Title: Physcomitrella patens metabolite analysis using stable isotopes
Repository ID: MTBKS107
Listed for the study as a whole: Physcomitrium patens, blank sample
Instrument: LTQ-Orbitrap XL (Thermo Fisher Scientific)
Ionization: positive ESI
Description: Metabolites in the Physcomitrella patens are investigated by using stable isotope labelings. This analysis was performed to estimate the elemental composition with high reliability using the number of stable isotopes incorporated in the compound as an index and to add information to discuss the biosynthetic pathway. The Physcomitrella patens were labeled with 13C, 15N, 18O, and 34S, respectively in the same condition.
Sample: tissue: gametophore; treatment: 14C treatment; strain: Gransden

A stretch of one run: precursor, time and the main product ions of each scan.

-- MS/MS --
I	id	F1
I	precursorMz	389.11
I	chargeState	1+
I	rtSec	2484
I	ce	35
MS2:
149.09 = 917
166.88 = 734
223.04 = 368
296.99 = 10000
370.43 = 454
371.12 = 1168

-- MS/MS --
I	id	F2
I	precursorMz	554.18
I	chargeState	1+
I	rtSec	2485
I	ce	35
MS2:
219.14 = 330
331.34 = 337
355.24 = 780
370.99 = 10000
390.85 = 383
403.13 = 344
471.60 = 302
491.38 = 619
507.84 = 334
509.34 = 352
512.56 = 478
516.14 = 439
518.26 = 953
519.08 = 963
530.98 = 526
535.61 = 5713
536.49 = 1643

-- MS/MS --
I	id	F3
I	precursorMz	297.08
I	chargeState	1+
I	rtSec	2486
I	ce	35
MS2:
281.12 = 10000

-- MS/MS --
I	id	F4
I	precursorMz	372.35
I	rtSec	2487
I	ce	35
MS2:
283.35 = 10000
284.32 = 1776
355.08 = 6035
356.11 = 1918
357.12 = 1025

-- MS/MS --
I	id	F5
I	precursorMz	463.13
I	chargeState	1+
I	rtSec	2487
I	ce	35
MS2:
148.88 = 426
192.03 = 367
193.17 = 1605
194.03 = 678
195.09 = 413
207.14 = 752
208.21 = 690
209.30 = 611
223.07 = 749
283.22 = 322
297.03 = 726
308.25 = 765
353.29 = 308
370.86 = 3032
381.15 = 437
399.11 = 1530
400.02 = 494
416.95 = 1222
421.02 = 599
422.17 = 1617
427.35 = 1345
428.22 = 469
439.64 = 629
442.54 = 367
444.88 = 10000
445.73 = 840
448.01 = 402
455.00 = 386

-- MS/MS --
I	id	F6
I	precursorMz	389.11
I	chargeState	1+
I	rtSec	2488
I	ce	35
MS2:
149.13 = 994
166.84 = 715
223.24 = 370
296.98 = 10000
370.43 = 477
371.22 = 1526

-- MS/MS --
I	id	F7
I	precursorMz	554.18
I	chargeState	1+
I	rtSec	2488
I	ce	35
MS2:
267.47 = 688
290.34 = 410
318.32 = 303
335.42 = 466
371.12 = 10000
379.65 = 337
389.54 = 358
425.42 = 903
437.41 = 602
462.44 = 345
463.19 = 509
502.62 = 568
507.40 = 302
508.58 = 1346
512.87 = 385
517.93 = 1031
518.96 = 2827
535.39 = 3213
536.38 = 4487
544.80 = 301
554.36 = 446

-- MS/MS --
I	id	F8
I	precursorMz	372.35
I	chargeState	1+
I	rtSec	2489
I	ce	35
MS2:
283.31 = 10000
284.35 = 1787
355.05 = 3037
356.10 = 1098
357.14 = 687

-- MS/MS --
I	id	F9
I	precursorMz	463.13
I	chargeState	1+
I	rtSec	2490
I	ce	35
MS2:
149.15 = 549
192.94 = 1561
194.12 = 650
195.23 = 617
207.20 = 767
208.05 = 834
209.06 = 549
223.27 = 743
281.14 = 649
297.15 = 1361
308.39 = 663
371.16 = 1395
381.48 = 421
399.20 = 908
400.35 = 627
417.10 = 688
422.12 = 1559
426.01 = 450
444.29 = 862
445.00 = 10000

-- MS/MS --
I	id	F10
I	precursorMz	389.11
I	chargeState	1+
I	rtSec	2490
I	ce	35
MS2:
149.17 = 1119
166.90 = 604
223.01 = 619
296.93 = 10000
325.00 = 326
342.83 = 334
370.92 = 2756

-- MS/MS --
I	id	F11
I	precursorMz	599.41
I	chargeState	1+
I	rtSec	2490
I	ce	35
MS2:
203.23 = 987
204.21 = 922
221.16 = 10000
222.24 = 7573
223.33 = 2112
247.25 = 929
248.22 = 778
287.32 = 786
299.25 = 1150
300.23 = 1379
301.22 = 674
374.27 = 792
391.41 = 1625
392.28 = 3792
393.33 = 2264
420.36 = 1722
421.36 = 1102
427.46 = 1006
428.38 = 1760
429.51 = 986
454.47 = 700
507.48 = 1252
508.40 = 5137
509.35 = 4006
564.47 = 826
565.49 = 1270
582.43 = 3960
583.41 = 5410

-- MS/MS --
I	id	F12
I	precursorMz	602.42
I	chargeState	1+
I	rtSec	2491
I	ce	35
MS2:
203.24 = 815
204.15 = 1403
221.24 = 8618
222.19 = 10000
223.18 = 5303
248.28 = 1254
249.27 = 854
300.27 = 1389
301.28 = 1276
367.25 = 1312
391.50 = 1646
392.34 = 2800
393.29 = 4587
394.33 = 2177
420.34 = 1210
421.36 = 1831
422.37 = 822
428.38 = 1677
429.31 = 1881
430.39 = 991
443.46 = 865
508.49 = 2489
509.35 = 6094
510.47 = 3474
565.48 = 1262
566.42 = 1051
583.38 = 6934
584.40 = 7271

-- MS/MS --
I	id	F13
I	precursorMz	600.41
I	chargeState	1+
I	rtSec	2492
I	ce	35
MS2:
203.18 = 876
204.26 = 835
221.14 = 9062
222.18 = 10000
223.19 = 4451
224.15 = 927
300.21 = 1331
301.31 = 1578
366.34 = 1031
374.32 = 814
391.33 = 956
392.29 = 3936
393.31 = 3171
394.40 = 1479
420.45 = 1274
421.42 = 1160
428.39 = 1356
429.40 = 1799
507.55 = 1064
508.30 = 3433
509.29 = 4092
510.33 = 2603
511.40 = 740
565.50 = 798
582.45 = 2764
583.40 = 3259
584.44 = 2161
585.41 = 2302

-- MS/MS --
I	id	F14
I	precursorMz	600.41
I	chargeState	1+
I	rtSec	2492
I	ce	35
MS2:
203.10 = 1285
204.28 = 1074
210.31 = 705
221.18 = 10000
222.14 = 8696
223.24 = 1890
247.24 = 864
299.34 = 989
300.28 = 1437
366.32 = 950
374.32 = 866
391.54 = 2676
392.32 = 4697
393.28 = 2625
402.31 = 746
419.46 = 961
420.38 = 1632
421.46 = 1027
427.31 = 820
428.42 = 1932
429.41 = 1252
507.35 = 1165
508.35 = 6123
509.40 = 3625
564.36 = 764
565.39 = 1122
582.39 = 4937
583.54 = 6885

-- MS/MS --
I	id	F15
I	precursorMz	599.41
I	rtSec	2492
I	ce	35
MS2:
181.21 = 511
183.16 = 412
203.10 = 1254
207.28 = 600
209.23 = 782
211.22 = 390
221.19 = 10000
235.23 = 416
247.29 = 1201
281.29 = 392
287.26 = 490
299.23 = 1366
311.21 = 366
327.33 = 461
365.30 = 767
373.34 = 660
380.34 = 1041
391.32 = 4851
413.51 = 367
419.33 = 1821
427.41 = 2111
441.43 = 671
453.46 = 425
507.30 = 4873
525.28 = 555
543.40 = 739
563.53 = 1127
581.47 = 5312

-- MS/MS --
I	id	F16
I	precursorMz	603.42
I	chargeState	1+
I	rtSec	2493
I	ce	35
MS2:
204.32 = 1335
210.29 = 915
221.17 = 4990
222.17 = 10000
223.24 = 7651
224.33 = 1832
248.22 = 1237
249.23 = 982
301.26 = 1483
367.30 = 1097
392.37 = 1637
393.30 = 3154
394.40 = 3572
395.35 = 1461
421.33 = 1205
422.35 = 1736
428.34 = 941
429.35 = 1709
430.45 = 1715
444.26 = 853
509.41 = 2837
510.40 = 5942
511.42 = 2756
546.42 = 844
566.46 = 1174
567.48 = 1180
584.39 = 6216
585.51 = 6636

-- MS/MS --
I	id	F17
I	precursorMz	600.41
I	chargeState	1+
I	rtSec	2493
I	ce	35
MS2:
203.23 = 1119
207.11 = 663
209.24 = 535
211.17 = 457
221.17 = 10000
222.17 = 2910
247.14 = 841
299.24 = 1110
300.33 = 691
365.34 = 751
366.27 = 462
373.32 = 689
374.34 = 483
391.26 = 3394
392.33 = 2319
419.24 = 1365
420.41 = 781
427.35 = 1085
428.35 = 1155
441.32 = 485
507.27 = 3115
508.37 = 2734
526.44 = 460
544.44 = 533
563.44 = 604
564.42 = 706
581.42 = 3459
582.43 = 3970

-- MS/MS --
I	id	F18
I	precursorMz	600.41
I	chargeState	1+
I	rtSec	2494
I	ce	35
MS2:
203.18 = 984
204.24 = 1301
221.15 = 10000
222.18 = 8989
223.19 = 4126
224.19 = 1106
248.16 = 947
299.33 = 1091
300.33 = 1298
301.22 = 966
366.29 = 1063
391.40 = 1499
392.30 = 2922
393.34 = 2776
394.31 = 1448
427.43 = 1058
428.33 = 1803
429.34 = 1493
430.47 = 1187
507.50 = 919
508.35 = 3677
509.38 = 4204
510.40 = 2186
511.50 = 1259
582.47 = 2927
583.46 = 3440
584.40 = 2859
585.33 = 1719

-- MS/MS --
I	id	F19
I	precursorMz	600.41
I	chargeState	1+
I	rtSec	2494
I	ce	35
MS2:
203.15 = 1020
204.21 = 681
221.13 = 10000
222.17 = 7378
223.27 = 1456
247.16 = 910
248.25 = 834
299.23 = 682
300.29 = 1394
365.33 = 754
366.33 = 906
374.32 = 837
391.31 = 1750
392.28 = 3806
393.36 = 1986
420.34 = 1240
421.27 = 755
427.47 = 845
428.37 = 1923
429.46 = 1077
507.32 = 1278
508.36 = 5347
509.43 = 3074
544.33 = 723
564.46 = 982
565.45 = 936
582.44 = 4551
583.44 = 5259

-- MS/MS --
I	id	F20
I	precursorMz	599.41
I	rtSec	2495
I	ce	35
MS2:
185.14 = 422
203.27 = 989
207.26 = 679
209.27 = 668
211.25 = 301
221.19 = 10000
247.23 = 895
281.14 = 570
287.16 = 411
299.18 = 1586
301.23 = 364
327.21 = 478
365.39 = 726
373.34 = 417
379.93 = 399
380.55 = 435
391.36 = 3555
401.45 = 551
419.15 = 1473
425.33 = 450
427.31 = 1877
441.38 = 352
453.31 = 347
507.34 = 4673
525.37 = 571
543.40 = 358
563.31 = 795
581.37 = 3330

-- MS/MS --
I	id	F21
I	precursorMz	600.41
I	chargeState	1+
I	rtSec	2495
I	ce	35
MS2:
203.23 = 894
207.17 = 639
209.20 = 433
211.29 = 629
221.18 = 10000
222.21 = 2316
247.22 = 792
299.24 = 1108
300.21 = 423
365.28 = 818
366.45 = 444
373.32 = 530
391.24 = 3181
392.37 = 2118
419.31 = 1409
420.44 = 908
427.42 = 1171
428.45 = 847
441.32 = 400
506.88 = 881
507.49 = 2345
508.35 = 2472
543.31 = 537
544.35 = 417
563.38 = 710
564.50 = 685
581.44 = 3442
582.43 = 3645

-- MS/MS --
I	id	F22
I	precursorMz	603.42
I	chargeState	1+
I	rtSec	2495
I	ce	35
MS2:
204.25 = 1145
221.20 = 5518
222.24 = 10000
223.19 = 6299
224.22 = 1949
249.23 = 861
300.23 = 899
301.24 = 1252
302.24 = 1147
367.37 = 1003
375.39 = 827
392.33 = 1836
393.28 = 3958
394.35 = 3591
395.32 = 806
421.33 = 1261
422.32 = 1760
428.57 = 851
429.41 = 1261
430.39 = 1731
508.61 = 1475
509.40 = 2455
510.39 = 5347
511.42 = 2351
566.45 = 1425
567.55 = 1628
584.41 = 6426
585.42 = 6982

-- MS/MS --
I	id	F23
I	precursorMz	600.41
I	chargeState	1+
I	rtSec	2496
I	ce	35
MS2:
203.17 = 1206
204.21 = 1342
221.23 = 10000
222.22 = 9702
223.26 = 4106
224.29 = 1392
299.19 = 969
300.29 = 1608
301.29 = 1089
366.35 = 1046
391.40 = 1821
392.32 = 3496
393.30 = 3259
394.32 = 1855
420.42 = 1222
421.34 = 1092
422.34 = 1008
428.36 = 1824
429.27 = 1521
507.73 = 1763
508.42 = 4021
509.34 = 4536
510.30 = 2734
511.44 = 1011
582.48 = 3213
583.49 = 2939
584.40 = 2874
585.47 = 3032

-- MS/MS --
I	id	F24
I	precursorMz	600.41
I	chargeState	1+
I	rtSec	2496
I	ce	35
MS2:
203.22 = 1287
204.27 = 861
207.21 = 718
221.17 = 10000
222.21 = 7085
223.21 = 1542
247.31 = 925
248.21 = 867
299.18 = 1109
300.28 = 1389
301.21 = 698
365.34 = 695
366.33 = 1001
391.49 = 2250
392.36 = 3706
393.28 = 1664
420.29 = 1931
421.36 = 921
428.36 = 2007
429.34 = 1097
442.38 = 758
507.67 = 1787
508.35 = 4497
509.40 = 3469
564.45 = 1050
565.47 = 1017
582.37 = 5396
583.45 = 5278

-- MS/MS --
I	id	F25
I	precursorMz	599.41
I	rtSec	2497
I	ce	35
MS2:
181.24 = 347
183.22 = 406
185.22 = 340
203.18 = 1080
207.22 = 619
209.26 = 614
211.25 = 540
221.25 = 10000
247.29 = 981
281.30 = 419
287.25 = 660
299.35 = 1042
311.31 = 515
313.37 = 359
365.35 = 999
373.21 = 389
380.37 = 489
389.29 = 464
391.39 = 4106
419.31 = 1150
427.43 = 2112
441.51 = 335
453.36 = 629
507.32 = 5200
525.32 = 539
543.27 = 508
563.39 = 848
581.42 = 4224

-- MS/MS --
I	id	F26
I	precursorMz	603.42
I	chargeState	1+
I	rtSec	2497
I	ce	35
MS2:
204.15 = 1169
205.23 = 988
221.13 = 5801
222.15 = 10000
223.20 = 7192
224.27 = 2162
248.29 = 1001
249.24 = 1030
300.34 = 1047
301.32 = 1440
392.28 = 1842
393.41 = 3816
394.38 = 3413
395.36 = 1078
421.37 = 1400
422.36 = 1271
428.38 = 980
429.53 = 1989
430.48 = 1454
444.37 = 850
508.49 = 1196
509.35 = 3403
510.36 = 6016
511.35 = 2729
566.36 = 1229
567.45 = 1225
584.38 = 6982
585.49 = 6616

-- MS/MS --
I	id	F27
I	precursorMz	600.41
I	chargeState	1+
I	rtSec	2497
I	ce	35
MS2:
183.24 = 504
203.14 = 1015
209.32 = 583
211.18 = 446
221.15 = 10000
222.20 = 3081
247.13 = 831
299.19 = 1345
300.29 = 442
365.34 = 887
366.35 = 464
373.37 = 416
387.39 = 408
390.48 = 428
391.34 = 2957
392.30 = 2563
419.24 = 1332
420.35 = 981
427.33 = 1017
428.29 = 1302
441.31 = 711
507.32 = 3071
508.42 = 2893
525.32 = 408
563.53 = 615
564.45 = 469
581.41 = 2366
582.54 = 3008

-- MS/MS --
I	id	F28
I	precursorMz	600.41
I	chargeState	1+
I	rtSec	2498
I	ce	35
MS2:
203.37 = 1152
204.23 = 1340
221.18 = 9702
222.20 = 10000
223.18 = 4375
224.26 = 1161
248.25 = 848
300.24 = 1116
301.20 = 901
366.38 = 885
391.51 = 1936
392.34 = 2864
393.29 = 2573
394.33 = 1377
420.33 = 1162
421.31 = 878
428.33 = 1721
429.33 = 1444
430.34 = 860
507.50 = 1317
508.36 = 4053
509.35 = 3643
510.38 = 2465
511.42 = 861
582.41 = 3352
583.38 = 3860
584.34 = 3196
585.49 = 2515

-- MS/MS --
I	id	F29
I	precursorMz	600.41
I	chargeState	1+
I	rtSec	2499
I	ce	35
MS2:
203.18 = 1087
221.13 = 10000
222.21 = 7739
223.27 = 1234
247.34 = 794
248.29 = 845
299.24 = 635
300.24 = 1160
301.28 = 696
366.36 = 848
374.39 = 916
391.34 = 1855
392.29 = 3782
393.37 = 1797
420.37 = 1479
421.43 = 876
427.38 = 1031
428.41 = 1753
429.33 = 961
442.37 = 782
508.22 = 5806
509.38 = 3582
526.36 = 657
544.19 = 782
564.45 = 1014
565.41 = 676
582.45 = 5400
583.41 = 4333

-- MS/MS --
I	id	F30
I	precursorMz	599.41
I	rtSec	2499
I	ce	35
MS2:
181.17 = 428
183.20 = 500
185.20 = 552
203.12 = 1324
207.24 = 563
209.27 = 519
211.22 = 667
221.22 = 10000
235.21 = 488
247.25 = 1033
261.14 = 490
281.26 = 575
287.35 = 573
299.33 = 1410
301.21 = 452
335.24 = 371
365.39 = 964
373.25 = 442
387.26 = 478
391.29 = 4133
419.46 = 1580
427.38 = 2238
441.29 = 926
507.30 = 5068
525.34 = 1077
543.34 = 726
563.42 = 1035
581.39 = 4050

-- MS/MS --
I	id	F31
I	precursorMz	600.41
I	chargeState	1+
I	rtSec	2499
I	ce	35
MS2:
181.10 = 509
203.30 = 1144
207.14 = 629
209.24 = 490
211.08 = 554
221.16 = 10000
222.24 = 3347
247.18 = 1002
281.30 = 590
299.24 = 1140
300.23 = 634
365.38 = 978
366.28 = 496
373.39 = 463
391.30 = 3179
392.38 = 2244
419.30 = 1326
420.36 = 876
427.37 = 1469
428.42 = 1567
441.27 = 540
442.30 = 517
507.39 = 2834
508.30 = 3386
563.36 = 609
564.46 = 771
581.38 = 3416
582.44 = 4580

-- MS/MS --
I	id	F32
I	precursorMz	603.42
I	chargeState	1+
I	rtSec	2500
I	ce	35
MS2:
203.32 = 1361
204.24 = 1389
205.26 = 1181
208.22 = 1219
209.25 = 1074
221.21 = 5317
222.14 = 8926
223.15 = 9102
224.22 = 2576
300.36 = 1283
301.41 = 2002
367.28 = 1351
392.48 = 2015
393.40 = 3406
394.31 = 4045
395.39 = 1772
421.32 = 1392
422.37 = 2086
423.36 = 1138
429.42 = 1984
430.41 = 2561
431.48 = 1025
509.52 = 2744
510.40 = 5688
511.46 = 5142
567.59 = 2021
584.42 = 4475
585.51 = 10000

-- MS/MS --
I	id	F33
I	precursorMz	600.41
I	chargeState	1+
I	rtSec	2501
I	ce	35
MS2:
203.26 = 983
204.29 = 980
221.14 = 9097
222.23 = 10000
223.20 = 4546
224.22 = 1261
299.14 = 959
300.29 = 1401
301.32 = 1188
366.36 = 1492
391.35 = 1621
392.32 = 3342
393.32 = 3459
394.35 = 2090
420.36 = 1339
421.38 = 1349
422.45 = 999
428.41 = 2009
429.38 = 1183
508.17 = 4924
509.32 = 5137
510.34 = 3491
511.49 = 912
564.44 = 925
582.44 = 3586
583.43 = 3313
584.39 = 3032
585.59 = 1952

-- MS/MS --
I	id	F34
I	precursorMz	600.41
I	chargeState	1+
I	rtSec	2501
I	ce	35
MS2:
203.23 = 1450
204.27 = 839
220.55 = 781
221.22 = 10000
222.20 = 8740
223.28 = 2361
247.24 = 1400
248.24 = 851
299.16 = 1184
300.35 = 1411
301.26 = 807
366.27 = 1252
374.44 = 789
391.33 = 1847
392.33 = 4163
393.31 = 1945
420.40 = 1620
421.51 = 812
427.39 = 774
428.35 = 2075
429.39 = 1187
442.41 = 807
507.57 = 1385
508.39 = 5337
509.40 = 4607
565.39 = 1324
582.53 = 5771
583.43 = 5850

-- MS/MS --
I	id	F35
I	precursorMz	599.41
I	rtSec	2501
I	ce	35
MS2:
181.30 = 407
183.22 = 328
203.28 = 727
207.22 = 530
209.23 = 323
211.30 = 601
221.18 = 10000
247.29 = 847
273.30 = 345
281.23 = 369
287.29 = 402
299.32 = 832
301.28 = 398
365.40 = 678
373.29 = 687
387.24 = 447
391.42 = 3538
401.32 = 438
419.27 = 1130
427.29 = 1587
441.46 = 896
453.47 = 325
506.83 = 340
507.47 = 4460
525.48 = 617
543.44 = 610
563.25 = 758
581.36 = 3716

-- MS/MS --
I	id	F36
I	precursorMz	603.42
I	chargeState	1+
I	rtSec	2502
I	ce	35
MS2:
203.17 = 1021
204.26 = 1259
209.32 = 964
210.15 = 932
221.20 = 5698
222.20 = 10000
223.17 = 6724
224.26 = 2556
301.22 = 1790
367.28 = 1199
392.47 = 1672
393.41 = 3972
394.38 = 3235
395.50 = 1169
422.39 = 1321
423.42 = 1302
428.42 = 990
429.41 = 1493
430.46 = 1619
431.40 = 942
456.45 = 898
509.34 = 2664
510.39 = 4683
511.38 = 3901
529.38 = 1122
567.45 = 2051
584.45 = 3748
585.44 = 7769

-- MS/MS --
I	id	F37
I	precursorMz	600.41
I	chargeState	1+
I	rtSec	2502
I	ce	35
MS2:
203.12 = 974
207.23 = 465
209.35 = 607
211.28 = 434
221.17 = 10000
222.29 = 3098
247.24 = 585
299.27 = 1122
300.30 = 651
365.31 = 493
366.32 = 682
373.27 = 616
391.23 = 2551
392.35 = 2739
419.40 = 1307
420.41 = 784
427.44 = 1053
428.47 = 1335
441.50 = 450
442.30 = 539
506.82 = 778
507.47 = 2566
508.31 = 4324
525.31 = 633
543.30 = 434
564.42 = 805
581.36 = 2484
582.41 = 4998

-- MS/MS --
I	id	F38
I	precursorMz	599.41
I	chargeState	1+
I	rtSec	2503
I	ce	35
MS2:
203.20 = 1221
209.26 = 800
221.13 = 10000
222.18 = 5469
223.28 = 1633
247.31 = 690
287.28 = 769
299.24 = 1125
300.27 = 828
366.31 = 734
391.37 = 2554
392.28 = 2505
393.38 = 1243
419.38 = 975
420.32 = 1052
427.32 = 1142
428.36 = 1204
429.35 = 776
507.41 = 4128
508.36 = 3608
509.33 = 3086
510.33 = 742
563.40 = 684
564.51 = 680
581.41 = 2510
582.42 = 2277
583.48 = 2688
584.43 = 1831

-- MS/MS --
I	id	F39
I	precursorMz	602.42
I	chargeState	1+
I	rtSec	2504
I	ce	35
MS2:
203.21 = 762
204.17 = 839
205.31 = 728
207.30 = 718
221.09 = 6597
222.21 = 10000
223.24 = 4958
224.26 = 1395
248.32 = 839
300.23 = 1184
301.34 = 1295
313.31 = 955
391.69 = 1197
392.36 = 2246
393.34 = 3806
394.30 = 2271
420.33 = 723
421.36 = 1644
422.29 = 760
428.45 = 1350
429.33 = 1242
430.46 = 765
508.50 = 1865
509.38 = 5620
510.42 = 4995
566.52 = 1700
583.54 = 3359
584.51 = 8159

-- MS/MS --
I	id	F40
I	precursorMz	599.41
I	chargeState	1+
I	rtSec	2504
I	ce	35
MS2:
183.27 = 497
189.27 = 366
203.30 = 886
207.29 = 444
209.31 = 428
211.28 = 430
221.16 = 10000
235.23 = 411
247.29 = 1052
287.41 = 497
291.25 = 363
299.16 = 982
327.33 = 467
355.19 = 409
363.25 = 379
365.36 = 559
373.29 = 507
387.26 = 361
391.28 = 3320
419.40 = 1589
427.37 = 1321
441.48 = 609
507.36 = 6196
525.42 = 522
543.38 = 875
563.25 = 571
563.91 = 432
581.48 = 4246

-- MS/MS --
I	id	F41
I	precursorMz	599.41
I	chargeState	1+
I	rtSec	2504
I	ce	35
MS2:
181.21 = 538
203.34 = 1428
207.17 = 497
221.18 = 10000
222.28 = 3533
247.26 = 972
287.36 = 726
299.27 = 1631
300.26 = 1398
311.09 = 516
374.35 = 521
391.50 = 2391
392.32 = 2998
419.47 = 1060
420.42 = 934
427.33 = 857
428.40 = 1566
441.46 = 682
442.51 = 542
454.40 = 580
505.61 = 509
507.39 = 2096
508.34 = 5859
525.48 = 513
563.55 = 666
564.53 = 916
581.50 = 2234
582.40 = 5894

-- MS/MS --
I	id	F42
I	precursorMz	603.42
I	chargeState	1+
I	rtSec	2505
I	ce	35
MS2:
204.23 = 1111
212.34 = 926
221.17 = 5615
222.17 = 10000
223.18 = 8032
224.15 = 2739
225.20 = 1144
226.33 = 1100
248.37 = 1263
300.18 = 961
301.31 = 1486
302.38 = 1027
392.20 = 980
393.31 = 2871
394.31 = 3999
395.31 = 1698
422.34 = 1428
423.36 = 908
429.17 = 1708
430.49 = 2140
431.41 = 1897
444.31 = 973
509.37 = 4065
510.43 = 8555
511.39 = 7363
567.43 = 2223
584.30 = 2345
585.34 = 8042

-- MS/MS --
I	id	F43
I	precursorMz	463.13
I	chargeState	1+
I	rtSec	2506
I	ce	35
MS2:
149.14 = 1196
166.88 = 834
193.10 = 683
207.03 = 749
223.16 = 2147
281.21 = 391
297.03 = 3196
370.97 = 5498
398.29 = 312
399.32 = 427
444.87 = 10000
445.81 = 364

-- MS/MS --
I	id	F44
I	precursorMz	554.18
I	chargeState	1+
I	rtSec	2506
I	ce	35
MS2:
223.02 = 476
227.11 = 302
355.17 = 1284
370.96 = 10000
472.91 = 572
508.28 = 420
509.38 = 479
518.12 = 828
519.04 = 1655
533.76 = 632
535.34 = 1787
536.32 = 4819
548.23 = 312

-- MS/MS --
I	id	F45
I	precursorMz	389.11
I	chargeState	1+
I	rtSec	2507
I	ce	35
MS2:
149.15 = 1187
166.84 = 778
223.11 = 587
281.20 = 302
296.89 = 10000
343.02 = 307
370.31 = 340
371.00 = 1766
372.02 = 306

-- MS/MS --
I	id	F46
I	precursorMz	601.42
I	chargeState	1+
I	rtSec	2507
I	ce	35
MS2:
204.14 = 1170
220.50 = 750
221.25 = 6299
222.19 = 7119
223.28 = 2791
248.22 = 800
282.06 = 889
287.36 = 824
300.44 = 938
365.35 = 776
366.36 = 909
377.40 = 1039
391.26 = 853
392.31 = 3618
393.30 = 2240
420.30 = 936
421.42 = 963
428.37 = 852
429.40 = 1584
442.24 = 1186
443.39 = 796
508.26 = 3760
509.38 = 10000
520.52 = 787
545.36 = 797
565.55 = 1010
582.65 = 1685
583.38 = 6880

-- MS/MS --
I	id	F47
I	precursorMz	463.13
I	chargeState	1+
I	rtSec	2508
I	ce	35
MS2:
149.14 = 1194
166.95 = 801
193.07 = 751
207.18 = 840
223.13 = 2522
281.13 = 423
296.96 = 3147
370.91 = 6572
399.15 = 432
444.25 = 1415
444.98 = 10000
445.97 = 528

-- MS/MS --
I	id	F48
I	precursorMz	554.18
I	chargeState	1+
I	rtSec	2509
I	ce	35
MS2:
185.20 = 305
210.98 = 541
283.28 = 543
305.51 = 770
323.19 = 465
355.07 = 593
370.92 = 10000
395.17 = 687
403.25 = 412
433.25 = 769
438.57 = 395
469.29 = 547
491.07 = 648
495.51 = 481
507.94 = 539
508.82 = 433
509.74 = 643
512.82 = 303
517.61 = 839
518.23 = 1968
518.88 = 2683
535.47 = 2068
536.12 = 4255
537.03 = 1241
538.15 = 356
554.31 = 861

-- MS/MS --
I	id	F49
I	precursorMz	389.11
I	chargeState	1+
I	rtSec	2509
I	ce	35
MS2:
149.12 = 839
166.92 = 746
223.15 = 709
296.95 = 10000
370.94 = 2323

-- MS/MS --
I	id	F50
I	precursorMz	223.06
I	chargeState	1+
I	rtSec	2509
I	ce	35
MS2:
207.09 = 10000
209.00 = 833

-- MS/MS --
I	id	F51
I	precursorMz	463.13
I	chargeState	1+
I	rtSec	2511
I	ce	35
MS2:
149.14 = 1317
166.90 = 938
193.21 = 642
207.06 = 737
223.11 = 2539
281.13 = 434
296.98 = 2751
370.96 = 5356
398.96 = 625
422.20 = 318
444.93 = 10000
446.12 = 343
